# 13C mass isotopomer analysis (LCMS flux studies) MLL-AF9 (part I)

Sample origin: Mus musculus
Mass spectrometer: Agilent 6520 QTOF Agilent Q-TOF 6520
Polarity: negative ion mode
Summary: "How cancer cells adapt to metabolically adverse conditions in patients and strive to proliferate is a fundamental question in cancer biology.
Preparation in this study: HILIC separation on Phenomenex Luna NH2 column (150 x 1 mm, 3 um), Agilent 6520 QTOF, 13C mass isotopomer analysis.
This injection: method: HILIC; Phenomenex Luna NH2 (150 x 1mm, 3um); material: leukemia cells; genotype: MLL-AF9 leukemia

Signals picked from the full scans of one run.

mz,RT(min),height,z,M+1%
698.512,31.30,6.3e4,1,49
516.282,31.33,6.7e3,-,-
725.529,31.38,1.2e4,-,-
517.278,31.40,8.8e3,-,-
515.280,31.43,1.7e4,-,-
724.526,31.50,2.5e4,-,-
744.554,31.50,1.2e4,-,-
1025.361,31.76,7.1e3,1,58
822.567,31.85,1.3e4,-,-
1023.362,31.85,8.5e3,-,-
820.566,31.88,2.9e4,-,-
1024.364,31.90,6.7e3,-,-
774.557,31.91,6.7e3,-,-
821.572,32.00,1.5e4,-,-
791.543,32.35,9.5e3,-,-
790.539,32.41,1.9e4,-,-
258.920,32.56,6.7e3,-,-
890.640,33.48,1.4e4,1,63
